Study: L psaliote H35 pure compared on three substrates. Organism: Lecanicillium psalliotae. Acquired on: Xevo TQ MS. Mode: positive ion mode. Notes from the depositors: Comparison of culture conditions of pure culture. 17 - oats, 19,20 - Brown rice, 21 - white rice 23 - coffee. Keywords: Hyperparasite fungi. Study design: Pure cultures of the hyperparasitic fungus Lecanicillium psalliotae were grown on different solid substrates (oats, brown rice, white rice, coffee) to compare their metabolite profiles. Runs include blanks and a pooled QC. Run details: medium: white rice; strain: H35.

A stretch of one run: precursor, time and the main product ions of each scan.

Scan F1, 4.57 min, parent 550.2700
345.1112:153 346.1139:172 363.1314:109 365.1492:102 448.2149:94 509.2486:999 510.2577:269 511.2634:247 512.1852:137 533.2669:110

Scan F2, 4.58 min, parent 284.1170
195.0607:143 197.0730:53 213.0720:157 225.0709:685 226.0710:48 243.0804:999 244.0842:132

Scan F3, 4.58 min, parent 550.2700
347.1149:66 459.2838:49 483.2179:51 491.2468:106 509.2483:999 510.2572:400 511.2496:93 512.1369:64 532.3016:61 533.3072:56

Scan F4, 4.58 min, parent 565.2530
159.0883:127 345.1160:111 347.1573:252 354.2129:263 354.2293:999 497.2103:96 519.2913:191 532.3113:125 547.2516:125 549.2469:131

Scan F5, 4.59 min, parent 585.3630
102.0920:41 123.1169:117 159.0654:109 202.1074:211 216.1232:415 217.1276:47 324.2159:174 371.2175:999 372.2204:197 397.2328:49

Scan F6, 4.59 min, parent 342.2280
278.2477:489 279.2487:128 280.2637:74 296.2585:999 297.2597:175 298.2673:59 306.2437:48 324.2508:150

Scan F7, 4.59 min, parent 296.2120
81.0711:50 213.0706:86 237.1100:52 255.1254:75 257.0961:121 257.1517:48 268.2621:160 278.2478:999 279.2518:211 280.2613:155

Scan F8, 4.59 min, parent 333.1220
291.1062:110 293.1019:114 293.1310:210 295.0612:116 295.1112:999 296.1112:149 297.1840:164 315.1916:114 317.1702:184 319.1384:130

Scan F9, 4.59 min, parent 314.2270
137.0247:185 266.2416:135 268.2634:156 275.0668:170 278.2477:403 284.2581:369 296.2584:999 297.1887:125 297.2596:272 299.1995:223

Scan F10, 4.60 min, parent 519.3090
102.0925:489 453.3354:250 456.3134:101 458.2607:96 461.2446:85 483.3396:999 484.3158:109 484.3475:289 501.2830:122 503.2755:130

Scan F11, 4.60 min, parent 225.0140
97.9697:999 113.9670:118 124.8926:126 141.9579:659 150.0449:174 167.0634:504 183.0638:123 183.9302:179 185.0777:176 199.1133:129

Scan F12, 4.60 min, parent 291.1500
194.1246:326 195.0589:309 204.9500:359 245.1872:305 251.0872:414 251.1659:313 253.0969:569 273.1843:999 275.1985:421 276.1531:343

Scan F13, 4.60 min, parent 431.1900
136.0600:999 349.1588:397 351.1690:447 375.1741:390 389.1203:377 390.1216:426 393.1580:655 393.1845:408 393.2109:448 393.2925:439

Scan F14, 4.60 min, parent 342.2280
278.2476:628 279.2506:155 280.2602:411 296.2562:999 297.2616:187 301.1359:803 323.1736:158 324.2089:161 324.2483:261 326.1882:166

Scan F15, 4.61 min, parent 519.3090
102.0908:122 184.0632:60 188.0712:66 381.1552:81 455.1674:57 483.3418:274 484.3499:78 501.3279:65 502.2661:63 519.3151:999

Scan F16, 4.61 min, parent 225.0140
97.9689:999 109.1038:231 141.9599:275 142.9079:291 142.9638:147 157.1004:174 159.1187:137 183.1176:210 183.9304:288 185.0737:211

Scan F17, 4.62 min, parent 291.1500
133.1036:326 161.0968:356 204.9550:298 250.0532:332 251.0527:313 251.0874:510 253.0991:999 273.1839:864 275.1979:459 277.2195:361

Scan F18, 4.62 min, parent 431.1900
111.0439:329 136.0640:396 155.0708:999 173.0813:423 178.9100:188 349.1597:188 359.1487:172 389.1855:215 391.1970:310 431.1888:169

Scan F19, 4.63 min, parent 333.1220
251.0944:999 253.0508:969 293.0975:445 295.1118:727 295.1500:643 296.1176:327 315.1952:354 317.1685:460 318.2048:590 333.1208:529

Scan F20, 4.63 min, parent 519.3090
334.2372:651 389.1741:570 439.1887:858 476.2448:726 483.3327:999 486.2722:546 500.2649:657 501.2836:836 503.2615:984 503.2959:471

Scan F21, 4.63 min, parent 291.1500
107.0805:196 171.0859:201 250.0542:250 251.0841:398 253.0563:366 253.0987:999 254.1024:228 255.1789:188 273.1842:843 291.1498:203

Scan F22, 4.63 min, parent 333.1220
124.1124:261 251.0910:303 251.1047:220 253.0530:999 255.1056:235 255.1216:554 293.1338:274 295.1115:878 296.1438:517 318.2059:878

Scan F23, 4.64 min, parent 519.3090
167.0327:632 241.1470:999 342.0489:572 408.0795:632 481.1453:548 501.2543:571 501.2982:622 502.2881:589 503.2856:622 505.2195:622

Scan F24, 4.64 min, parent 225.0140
97.9700:999 141.9606:273 183.0603:203 183.1154:305 183.9314:221 184.0034:152 185.0713:208 197.1327:194 209.0986:164 209.1323:179

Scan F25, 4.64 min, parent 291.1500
204.9502:315 208.9139:342 245.1890:612 253.0462:352 253.0657:316 253.0868:277 253.1009:722 273.1822:999 273.1947:445 275.1990:575

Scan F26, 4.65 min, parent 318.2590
256.2636:999 257.2665:149 300.2884:86

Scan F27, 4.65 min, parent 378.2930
286.2743:999 287.2762:169 335.1763:175 336.1824:93 337.1950:530 338.1970:89 339.1918:77 360.3088:102 361.1562:122 363.1730:98

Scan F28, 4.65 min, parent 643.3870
115.0393:308 159.0689:510 216.1228:999 333.1612:459 334.1683:424 335.1728:343 429.2236:475 561.0092:304 607.3500:290 628.3605:341

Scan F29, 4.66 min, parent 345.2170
155.0726:868 217.1021:465 219.0914:613 245.2148:425 263.0934:528 265.1001:913 267.0689:472 280.2610:999 298.2719:611 307.1064:619

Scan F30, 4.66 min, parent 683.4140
324.1252:309 335.1827:715 337.1928:945 350.1828:287 353.1771:999 355.2014:425 386.1764:370 405.1158:329 415.2441:297 508.1553:329
